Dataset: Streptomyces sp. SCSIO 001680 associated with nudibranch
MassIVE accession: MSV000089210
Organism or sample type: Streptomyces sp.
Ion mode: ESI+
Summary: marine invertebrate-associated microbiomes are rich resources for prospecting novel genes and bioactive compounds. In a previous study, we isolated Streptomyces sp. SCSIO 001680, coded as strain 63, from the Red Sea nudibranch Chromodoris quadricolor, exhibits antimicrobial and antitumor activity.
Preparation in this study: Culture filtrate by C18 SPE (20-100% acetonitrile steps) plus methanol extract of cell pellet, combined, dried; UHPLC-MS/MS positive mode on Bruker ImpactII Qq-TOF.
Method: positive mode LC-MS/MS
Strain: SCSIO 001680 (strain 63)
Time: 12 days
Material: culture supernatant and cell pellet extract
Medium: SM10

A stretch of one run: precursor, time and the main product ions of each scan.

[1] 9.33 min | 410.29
190.20; 9% | 200.19; 10% | 228.17; 40% | 230.23; 54% | 232.24; 8% |
260.19; 19% | 270.21; 20% | 302.23; 60% | 378.27; 25% | 410.29; 100%

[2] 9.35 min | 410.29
190.20; 9% | 200.19; 10% | 228.17; 40% | 230.23; 55% | 232.24; 9% |
260.19; 16% | 270.21; 23% | 302.23; 62% | 378.27; 25% | 410.29; 100%

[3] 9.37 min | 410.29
80.14; 8% | 200.19; 10% | 228.17; 42% | 230.22; 55% | 232.24; 10% |
260.19; 21% | 270.21; 21% | 302.23; 60% | 378.27; 25% | 410.29; 100%

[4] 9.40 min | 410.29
80.14; 8% | 200.19; 10% | 228.17; 40% | 230.22; 58% | 232.24; 8% |
260.19; 20% | 270.21; 21% | 302.23; 64% | 378.27; 24% | 410.29; 100%

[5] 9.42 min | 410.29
80.14; 7% | 190.20; 9% | 228.17; 40% | 230.23; 51% | 232.24; 9% |
260.19; 23% | 270.21; 23% | 302.23; 59% | 378.27; 25% | 410.29; 100%

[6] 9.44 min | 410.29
80.14; 8% | 120.15; 6% | 228.17; 35% | 230.23; 48% | 232.24; 9% |
260.19; 18% | 270.21; 20% | 302.23; 55% | 378.27; 25% | 410.29; 100%

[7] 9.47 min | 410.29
80.14; 8% | 186.14; 4% | 228.17; 40% | 230.23; 50% | 232.24; 7% |
260.19; 16% | 270.21; 20% | 302.23; 57% | 378.27; 24% | 410.29; 100%

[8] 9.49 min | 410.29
80.14; 10% | 190.20; 10% | 228.17; 42% | 230.23; 56% | 232.24; 7% |
260.19; 21% | 270.21; 22% | 302.23; 60% | 378.27; 24% | 410.29; 100%

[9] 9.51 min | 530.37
93.16; 3% | 107.16; 2% | 156.14; 54% | 182.14; 9% | 196.16; 62% |
210.17; 27% | 278.22; 4% | 494.34; 7% | 512.36; 8% | 530.36; 100%

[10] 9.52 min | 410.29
80.14; 4% | 120.15; 8% | 228.17; 37% | 230.23; 52% | 232.24; 8% |
270.21; 19% | 302.23; 56% | 378.27; 21% | 410.29; 100%

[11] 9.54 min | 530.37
156.14; 48% | 170.15; 6% | 183.15; 10% | 196.16; 63% | 210.17; 22% |
224.18; 4% | 278.22; 4% | 494.35; 7% | 512.36; 10% | 530.36; 100%

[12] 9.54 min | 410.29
80.14; 4% | 120.15; 5% | 190.20; 9% | 228.17; 33% | 230.23; 49% |
270.21; 19% | 302.23; 54% | 378.27; 21% | 410.29; 100%

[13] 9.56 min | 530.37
93.15; 3% | 107.16; 2% | 156.14; 54% | 183.15; 11% | 196.16; 71% |
210.17; 25% | 224.18; 3% | 494.34; 6% | 512.36; 9% | 530.36; 100%

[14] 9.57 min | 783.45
109.18; 25% | 123.15; 26% | 137.12; 64% | 139.14; 19% | 149.15; 20% |
179.15; 27% | 263.19; 100% | 331.21; 34% | 721.45; 30% | 783.45; 29%

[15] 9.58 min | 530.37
93.15; 3% | 107.16; 2% | 156.14; 45% | 182.14; 10% | 196.16; 63% |
210.17; 23% | 278.22; 3% | 494.35; 7% | 512.36; 10% | 530.36; 100%

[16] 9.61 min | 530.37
93.15; 3% | 156.14; 43% | 183.15; 8% | 196.16; 70% | 210.17; 20% |
224.18; 3% | 512.36; 10% | 530.36; 100%

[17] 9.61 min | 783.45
109.18; 28% | 123.15; 24% | 137.12; 72% | 139.14; 21% | 179.16; 28% |
263.19; 100% | 331.21; 46% | 407.22; 21% | 721.45; 28% | 783.45; 29%

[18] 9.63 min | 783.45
109.14; 24% | 123.15; 27% | 137.12; 59% | 149.15; 20% | 179.16; 27% |
263.19; 100% | 331.21; 34% | 407.22; 23% | 721.45; 23% | 783.45; 26%

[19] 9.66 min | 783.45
109.18; 24% | 123.15; 28% | 137.12; 58% | 139.14; 23% | 179.15; 25% |
263.19; 100% | 331.21; 37% | 407.22; 21% | 721.45; 23% | 783.45; 26%

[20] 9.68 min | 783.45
109.14; 23% | 123.15; 27% | 137.12; 69% | 139.14; 24% | 179.15; 27% |
263.19; 100% | 331.21; 32% | 407.22; 22% | 721.45; 25% | 783.45; 26%

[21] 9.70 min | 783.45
109.14; 25% | 123.15; 29% | 137.12; 64% | 139.14; 26% | 179.15; 26% |
263.19; 100% | 331.21; 36% | 407.22; 23% | 721.45; 22% | 783.45; 25%

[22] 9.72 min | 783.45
109.14; 24% | 123.15; 28% | 137.12; 71% | 139.14; 24% | 179.15; 31% |
263.19; 100% | 331.21; 34% | 407.22; 20% | 721.45; 21% | 783.45; 22%

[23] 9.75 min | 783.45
109.14; 25% | 123.15; 27% | 137.12; 70% | 139.14; 22% | 179.15; 29% |
263.19; 100% | 331.21; 38% | 407.22; 23% | 721.45; 20% | 783.45; 23%

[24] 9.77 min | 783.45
109.14; 28% | 123.15; 32% | 137.12; 74% | 139.14; 28% | 149.15; 25% |
179.15; 31% | 263.19; 100% | 331.21; 34% | 721.45; 22% | 783.45; 22%

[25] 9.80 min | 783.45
109.14; 25% | 123.15; 25% | 137.12; 67% | 149.15; 22% | 179.16; 25% |
263.19; 100% | 331.21; 32% | 407.22; 22% | 721.45; 22% | 783.45; 28%

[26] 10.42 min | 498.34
81.16; 7% | 93.15; 10% | 105.15; 13% | 119.16; 9% | 133.17; 8% |
144.14; 100% | 149.15; 20% | 215.18; 8% | 480.33; 12% | 498.34; 15%

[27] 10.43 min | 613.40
81.16; 9% | 105.15; 10% | 131.15; 9% | 133.17; 8% | 144.14; 100% |
145.16; 10% | 149.15; 54% | 215.18; 12% | 480.33; 31% | 498.34; 81%

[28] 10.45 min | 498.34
81.16; 9% | 93.16; 10% | 105.15; 16% | 119.16; 8% | 144.14; 100% |
145.16; 12% | 149.15; 22% | 198.17; 9% | 480.33; 17% | 498.34; 17%

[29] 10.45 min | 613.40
81.16; 7% | 105.15; 11% | 119.16; 10% | 131.15; 10% | 133.17; 9% |
144.14; 100% | 149.15; 49% | 215.18; 9% | 480.33; 31% | 498.34; 78%

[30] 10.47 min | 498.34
83.14; 9% | 93.15; 12% | 105.15; 12% | 119.16; 9% | 131.15; 9% |
144.14; 100% | 145.16; 11% | 149.15; 19% | 480.33; 13% | 498.34; 14%

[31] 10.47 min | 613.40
93.15; 10% | 105.15; 11% | 119.16; 8% | 131.15; 8% | 133.17; 8% |
144.14; 100% | 149.15; 55% | 215.18; 9% | 480.33; 33% | 498.34; 85%

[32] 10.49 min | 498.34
83.14; 10% | 105.15; 13% | 119.16; 11% | 131.15; 9% | 133.17; 7% |
144.14; 100% | 149.15; 23% | 198.17; 6% | 480.33; 16% | 498.34; 13%

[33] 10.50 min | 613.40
93.16; 11% | 105.15; 11% | 119.16; 9% | 133.17; 11% | 144.14; 100% |
145.16; 11% | 149.15; 55% | 198.17; 9% | 480.33; 37% | 498.34; 87%

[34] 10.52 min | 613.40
81.16; 8% | 93.15; 11% | 105.15; 10% | 119.16; 7% | 131.15; 9% |
144.14; 100% | 149.15; 44% | 215.18; 10% | 480.33; 30% | 498.34; 72%

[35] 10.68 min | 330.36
70.17; 4% | 88.16; 19% | 106.16; 11% | 312.35; 7% | 330.35; 100%

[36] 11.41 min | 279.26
79.15; 5% | 95.17; 10% | 109.18; 13% | 149.08; 100% | 189.21; 14% |
279.26; 7%

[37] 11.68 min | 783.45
109.18; 27% | 123.15; 24% | 137.12; 85% | 139.14; 25% | 149.15; 29% |
179.16; 30% | 263.19; 100% | 331.21; 34% | 721.45; 24% | 783.45; 29%

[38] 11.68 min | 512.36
81.16; 2% | 91.14; 3% | 105.15; 5% | 156.14; 47% | 182.14; 8% |
196.16; 34% | 210.17; 20% | 512.35; 100%

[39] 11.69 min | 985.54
905.52; 4% | 923.53; 100% | 941.54; 13% | 967.52; 5% | 985.53; 88%

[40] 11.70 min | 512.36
81.16; 5% | 93.15; 5% | 105.15; 5% | 133.17; 4% | 156.14; 56% |
182.14; 7% | 196.16; 38% | 208.15; 7% | 210.17; 25% | 512.35; 100%

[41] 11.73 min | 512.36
81.16; 5% | 91.14; 4% | 105.15; 4% | 156.14; 53% | 168.13; 3% |
182.14; 6% | 196.16; 34% | 208.15; 8% | 210.17; 22% | 512.35; 100%

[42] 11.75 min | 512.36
81.16; 5% | 105.15; 5% | 133.17; 4% | 156.14; 60% | 168.13; 4% |
182.14; 7% | 196.16; 39% | 208.15; 8% | 210.17; 26% | 512.36; 100%

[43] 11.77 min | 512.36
81.16; 5% | 91.14; 4% | 105.15; 6% | 156.14; 60% | 182.14; 7% |
196.16; 38% | 208.15; 9% | 210.17; 25% | 306.21; 4% | 512.35; 100%

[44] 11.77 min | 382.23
117.12; 9% | 296.20; 6% | 318.22; 2% | 322.17; 16% | 336.23; 7% |
338.24; 10% | 364.22; 18% | 382.22; 100%

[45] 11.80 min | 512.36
93.16; 5% | 105.15; 6% | 119.16; 4% | 133.17; 5% | 156.14; 62% |
183.15; 5% | 196.16; 40% | 208.15; 7% | 210.17; 27% | 512.36; 100%

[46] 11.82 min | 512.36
81.16; 5% | 105.15; 4% | 156.14; 52% | 182.14; 6% | 196.16; 27% |
210.17; 22% | 512.36; 100%

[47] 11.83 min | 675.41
111.16; 20% | 123.15; 37% | 137.12; 69% | 151.13; 36% | 189.14; 33% |
235.17; 53% | 245.19; 16% | 263.19; 30% | 281.20; 100% | 331.21; 65%

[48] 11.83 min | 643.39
107.16; 20% | 111.16; 25% | 123.15; 35% | 137.12; 79% | 151.13; 35% |
189.14; 61% | 235.17; 48% | 263.19; 43% | 281.20; 100% | 331.21; 40%

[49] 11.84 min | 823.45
649.35; 1% | 761.44; 100% | 762.44; 43% | 779.45; 11% | 823.44; 42%

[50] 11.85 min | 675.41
111.16; 19% | 123.15; 37% | 137.12; 73% | 151.13; 37% | 169.14; 16% |
189.14; 35% | 235.17; 50% | 263.19; 31% | 281.20; 100% | 331.21; 65%

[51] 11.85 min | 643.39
111.16; 24% | 123.15; 40% | 137.12; 78% | 151.13; 38% | 189.14; 65% |
235.17; 39% | 245.19; 18% | 263.19; 37% | 281.20; 100% | 331.21; 39%

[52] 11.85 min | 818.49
123.15; 20% | 137.12; 20% | 151.13; 24% | 245.19; 20% | 263.19; 34% |
281.20; 30% | 331.21; 13% | 756.48; 29% | 761.44; 100% | 818.48; 71%

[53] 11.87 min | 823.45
761.44; 100% | 762.45; 43% | 779.45; 11% | 823.44; 40%

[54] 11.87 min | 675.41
111.16; 18% | 123.15; 33% | 137.12; 69% | 151.13; 34% | 189.14; 31% |
235.17; 47% | 263.19; 29% | 281.20; 100% | 282.20; 17% | 331.21; 68%

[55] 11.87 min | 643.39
107.16; 15% | 111.16; 22% | 123.15; 36% | 137.12; 69% | 151.13; 34% |
189.14; 55% | 235.17; 42% | 263.19; 32% | 281.20; 100% | 331.21; 41%

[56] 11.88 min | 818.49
123.15; 15% | 137.12; 19% | 151.13; 21% | 245.19; 16% | 263.19; 33% |
281.20; 27% | 331.21; 11% | 756.49; 28% | 761.44; 100% | 818.48; 70%

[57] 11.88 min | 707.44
107.16; 16% | 111.16; 20% | 123.15; 33% | 151.13; 23% | 179.15; 17% |
245.19; 18% | 263.19; 37% | 281.20; 100% | 331.21; 24% | 363.23; 15%

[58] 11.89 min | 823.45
649.35; 1% | 761.44; 100% | 762.45; 43% | 779.45; 11% | 823.44; 35%

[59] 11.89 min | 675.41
111.16; 19% | 123.15; 33% | 137.12; 69% | 151.13; 32% | 189.14; 30% |
235.17; 48% | 263.19; 30% | 281.20; 100% | 282.20; 17% | 331.21; 71%

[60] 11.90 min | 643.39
111.16; 18% | 123.15; 35% | 137.12; 62% | 151.13; 32% | 189.14; 52% |
235.17; 44% | 245.19; 15% | 263.19; 34% | 281.20; 100% | 331.21; 42%
